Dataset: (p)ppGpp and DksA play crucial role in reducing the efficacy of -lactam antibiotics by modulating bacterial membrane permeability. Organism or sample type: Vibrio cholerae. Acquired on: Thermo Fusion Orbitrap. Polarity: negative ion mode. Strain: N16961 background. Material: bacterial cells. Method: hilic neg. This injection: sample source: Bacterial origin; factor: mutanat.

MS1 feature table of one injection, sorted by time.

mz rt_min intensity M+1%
420.721 6.61 8.4e3 -
155.046 6.61 8.2e3 -
418.724 6.61 7.6e3 -
564.724 6.61 6.4e3 -
156.001 6.61 5.7e3 -
404.747 6.61 5.5e3 -
194.906 6.61 5.5e3 -
112.999 6.61 5.3e3 -
368.854 6.61 5.2e3 -
246.832 6.61 4.9e3 -
306.835 6.64 4.3e4 -
92.928 6.64 2.3e4 -
220.971 6.64 1.3e4 -
382.765 6.64 1.3e4 -
364.794 6.64 1.2e4 -
130.957 6.64 1.1e4 -
106.041 6.64 1.0e4 -
276.950 6.64 1.0e4 -
122.033 6.64 6.5e3 -
185.155 6.64 6.3e3 -
540.680 6.64 6.1e3 -
384.763 6.64 6.1e3 -
554.656 6.64 5.9e3 -
252.905 6.64 5.7e3 -
92.025 6.64 5.6e3 -
102.957 6.64 5.1e3 -
134.894 6.67 4.9e4 -
110.899 6.67 4.0e4 -
308.833 6.67 2.3e4 -
94.925 6.67 1.6e4 -
366.856 6.67 8.5e3 -
215.010 6.67 7.3e3 -
80.917 6.67 6.3e3 -
298.932 6.67 5.4e3 -
602.764 6.67 5.1e3 -
563.183 6.70 4.7e4 -
503.162 6.70 4.1e4 -
539.139 6.70 1.5e4 -
502.789 6.70 1.4e4 -
366.791 6.70 9.0e3 -
341.109 6.70 8.9e3 -
524.771 6.70 7.3e3 -
402.750 6.70 6.6e3 -
526.769 6.70 5.8e3 -
270.216 6.70 5.7e3 -
141.092 6.70 5.6e3 -
628.154 6.73 4.9e4 -
150.002 6.73 1.1e4 -
390.836 6.73 1.0e4 -
266.817 6.73 8.4e3 -
112.896 6.73 7.4e3 -
213.150 6.73 6.3e3 -
438.726 6.73 5.5e3 -
143.991 6.73 5.3e3 -
241.181 6.73 5.1e3 -
167.877 6.76 1.6e4 -
486.815 6.76 1.4e4 -
124.040 6.76 7.7e3 -
158.912 6.76 7.4e3 -
143.915 6.76 6.5e3 -
372.864 6.76 6.1e3 -
456.698 6.76 5.8e3 -
113.061 6.76 4.9e3 -
146.046 6.79 4.8e4 -
174.992 6.79 1.4e4 -
159.965 6.79 1.3e4 -
462.771 6.79 7.5e3 -
213.186 6.79 6.6e3 -
171.066 6.79 6.4e3 -
142.996 6.79 6.4e3 -
244.835 6.79 6.2e3 -
440.724 6.79 5.5e3 -
118.969 6.82 2.5e4 -
294.179 6.82 8.6e3 -
246.814 6.82 8.1e3 -
191.108 6.82 7.5e3 -
248.973 6.82 7.3e3 -
464.768 6.82 6.8e3 -
185.082 6.82 6.6e3 -
167.983 6.82 6.2e3 -
312.172 6.82 6.1e3 -
135.031 6.82 5.9e3 -
212.874 6.82 5.3e3 -
110.036 6.82 5.2e3 -
157.087 6.85 3.3e4 -
231.135 6.85 2.5e4 -
273.032 6.85 1.7e4 -
180.840 6.85 1.0e4 -
435.270 6.85 8.6e3 -
560.748 6.85 7.2e3 -
542.743 6.85 6.1e3 -
470.842 6.85 6.0e3 -
330.815 6.85 5.5e3 -
562.746 6.85 5.5e3 -
176.843 6.88 1.6e4 -
178.843 6.88 1.3e4 -
510.860 6.88 1.2e4 -
178.840 6.88 1.0e4 -
268.814 6.88 6.8e3 -
160.911 6.88 5.8e3 -
622.749 6.88 5.4e3 -
238.911 6.88 5.1e3 -
550.813 6.88 4.9e3 -
189.088 6.91 5.1e4 -
254.885 6.91 1.6e4 -
504.787 6.91 1.0e4 -
151.061 6.91 7.8e3 -
368.893 6.91 7.3e3 -
375.249 6.91 6.8e3 -
568.819 6.91 6.7e3 -
466.870 6.91 5.7e3 -
396.909 6.91 5.7e3 -
343.995 6.91 5.2e3 -
257.240 6.91 5.0e3 -
725.236 6.94 1.6e4 -
584.793 6.94 8.7e3 -
94.980 6.94 8.5e3 -
488.813 6.94 6.6e3 -
262.846 6.94 6.5e3 -
230.840 6.94 6.4e3 -
119.947 6.94 5.3e3 -
171.874 6.94 5.2e3 -
624.746 6.94 5.1e3 -
99.006 6.97 2.4e4 -
135.921 6.97 1.1e4 -
328.817 6.97 9.8e3 -
172.958 6.97 9.7e3 -
248.812 6.97 7.5e3 -
87.045 6.97 6.0e3 -
270.916 6.97 5.9e3 -
586.790 6.97 5.7e3 -
408.828 6.97 5.5e3 -
264.843 6.97 5.4e3 -
119.025 6.97 5.1e3 -
272.856 7.00 1.7e4 -
228.848 7.00 1.3e4 -
346.789 7.00 1.1e4 -
600.766 7.00 1.0e4 -
334.896 7.00 8.5e3 -
354.859 7.00 8.1e3 -
117.056 7.00 7.7e3 -
247.049 7.00 7.4e3 -
328.823 7.00 7.0e3 -
272.838 7.00 6.4e3 -
408.771 7.00 6.2e3 -
103.040 7.00 5.9e3 -
360.823 7.00 5.7e3 -
225.186 7.00 5.5e3 -
121.039 7.00 5.2e3 -
148.061 7.00 5.2e3 -
698.743 7.00 5.0e3 -
296.883 7.03 4.0e4 -
270.859 7.03 3.3e4 -
236.861 7.03 2.6e4 -
334.838 7.03 2.5e4 -
160.949 7.03 2.4e4 -
116.959 7.03 1.7e4 -
370.833 7.03 1.6e4 -
134.926 7.03 1.5e4 -
326.825 7.03 1.3e4 -
468.811 7.03 1.3e4 -
624.811 7.03 1.2e4 -
370.815 7.03 1.1e4 -
424.802 7.03 1.0e4 -
396.839 7.03 9.0e3 -
604.725 7.03 8.0e3 -
522.779 7.03 7.4e3 -
722.788 7.03 7.4e3 -
90.936 7.03 5.4e3 -
110.025 7.03 5.4e3 -
354.820 7.03 5.0e3 -
127.015 7.03 5.0e3 -
114.980 7.06 5.3e4 -
394.860 7.06 4.4e4 -
448.847 7.06 3.2e4 -
432.815 7.06 2.3e4 -
156.468 7.06 2.2e4 -
157.516 7.06 2.1e4 -
564.790 7.06 2.0e4 -
352.868 7.06 1.6e4 -
224.166 7.06 1.6e4 -
254.891 7.06 1.4e4 -
396.857 7.06 1.4e4 -
628.770 7.06 1.2e4 -
336.854 7.06 8.6e3 -
157.016 7.06 8.3e3 -
827.268 7.06 8.0e3 -
298.881 7.06 8.0e3 -
414.841 7.06 7.2e3 -
380.844 7.06 6.7e3 -
690.770 7.06 5.3e3 -
134.047 7.09 4.9e4 -
350.870 7.09 4.7e4 -
590.814 7.09 2.4e4 -
118.931 7.09 1.8e4 -
566.788 7.09 1.5e4 -
212.957 7.09 1.4e4 -
450.845 7.09 1.1e4 -
264.961 7.09 9.2e3 -
548.821 7.09 9.2e3 -
